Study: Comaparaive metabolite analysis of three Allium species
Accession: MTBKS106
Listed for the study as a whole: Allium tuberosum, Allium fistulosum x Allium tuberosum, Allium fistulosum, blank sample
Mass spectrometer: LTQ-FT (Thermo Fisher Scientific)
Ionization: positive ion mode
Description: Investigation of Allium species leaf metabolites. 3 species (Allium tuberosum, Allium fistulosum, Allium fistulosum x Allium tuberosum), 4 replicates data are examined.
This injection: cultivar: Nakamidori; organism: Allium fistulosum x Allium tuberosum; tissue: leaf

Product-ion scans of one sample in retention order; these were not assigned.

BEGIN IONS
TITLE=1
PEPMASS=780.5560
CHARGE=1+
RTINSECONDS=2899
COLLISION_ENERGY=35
358.842 123
374.401 174
404.470 144
493.452 308
500.363 999
501.586 239
502.387 787
518.483 219
520.437 371
597.120 168
597.734 147
618.475 131
721.480 883
762.455 141
END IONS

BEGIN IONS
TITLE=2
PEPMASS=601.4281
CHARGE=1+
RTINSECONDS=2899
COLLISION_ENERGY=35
209.102 63
247.206 55
287.280 50
300.160 51
301.256 102
391.046 69
393.230 147
442.327 51
491.431 347
508.495 82
509.444 460
565.465 131
582.828 184
583.448 999
END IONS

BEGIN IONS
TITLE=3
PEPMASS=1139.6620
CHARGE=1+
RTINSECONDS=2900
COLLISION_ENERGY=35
914.565 14
1010.640 39
1053.568 24
1081.569 999
1082.572 83
1111.642 26
1121.611 364
1122.642 39
END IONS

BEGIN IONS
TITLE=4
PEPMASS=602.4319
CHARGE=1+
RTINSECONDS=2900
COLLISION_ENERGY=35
209.210 62
221.105 332
287.154 61
301.334 88
393.303 167
421.229 51
491.325 249
492.367 55
509.358 379
510.430 135
565.337 115
566.417 58
583.347 999
584.349 381
END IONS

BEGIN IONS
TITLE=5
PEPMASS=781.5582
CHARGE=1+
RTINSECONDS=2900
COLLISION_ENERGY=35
332.187 97
356.150 136
411.341 126
500.336 999
501.359 634
502.384 429
503.593 174
518.349 756
519.447 200
520.438 752
597.946 156
698.711 99
745.480 246
763.322 100
END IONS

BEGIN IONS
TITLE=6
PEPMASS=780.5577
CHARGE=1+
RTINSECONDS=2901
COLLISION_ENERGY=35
432.945 297
500.402 590
502.390 539
505.498 526
518.281 999
520.268 407
568.482 297
601.701 268
639.205 402
705.914 333
719.111 322
720.544 423
744.417 729
761.425 405
END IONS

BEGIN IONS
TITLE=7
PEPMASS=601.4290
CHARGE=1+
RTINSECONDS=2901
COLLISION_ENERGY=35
203.154 48
207.198 56
221.211 282
287.264 57
301.199 80
367.318 45
375.317 50
393.143 160
425.381 59
491.337 252
508.316 55
509.350 366
565.367 112
583.405 999
END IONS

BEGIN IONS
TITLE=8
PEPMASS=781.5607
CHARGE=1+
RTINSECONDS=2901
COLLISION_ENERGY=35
356.289 127
465.347 254
500.218 766
502.380 999
503.469 130
518.509 330
521.010 199
527.113 139
575.673 147
615.192 121
641.581 185
722.427 165
745.105 392
762.849 133
END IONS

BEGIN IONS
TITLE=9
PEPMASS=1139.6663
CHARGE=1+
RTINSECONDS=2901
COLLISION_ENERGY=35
879.568 14
914.571 15
1010.531 45
1053.583 35
1081.601 999
1082.559 85
1111.623 32
1121.625 405
1122.634 32
END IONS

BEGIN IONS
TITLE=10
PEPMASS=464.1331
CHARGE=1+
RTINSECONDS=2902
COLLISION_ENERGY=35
193.070 226
194.026 284
195.054 999
207.144 157
208.099 247
209.041 774
210.989 108
227.103 68
266.790 58
323.187 111
343.260 70
419.214 56
445.373 204
446.293 154
END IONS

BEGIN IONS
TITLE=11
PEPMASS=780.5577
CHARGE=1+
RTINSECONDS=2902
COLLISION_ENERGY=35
280.953 335
485.296 217
500.213 376
502.259 999
504.860 254
518.339 469
520.488 723
597.398 249
600.755 251
619.096 213
639.705 285
721.924 220
744.599 363
763.613 248
END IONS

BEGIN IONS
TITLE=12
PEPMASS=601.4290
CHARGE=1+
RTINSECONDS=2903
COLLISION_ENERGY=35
209.198 66
221.168 342
300.236 52
301.279 106
375.248 68
393.275 150
421.337 51
491.371 265
508.446 69
509.412 410
547.364 53
565.225 197
582.647 97
583.385 999
END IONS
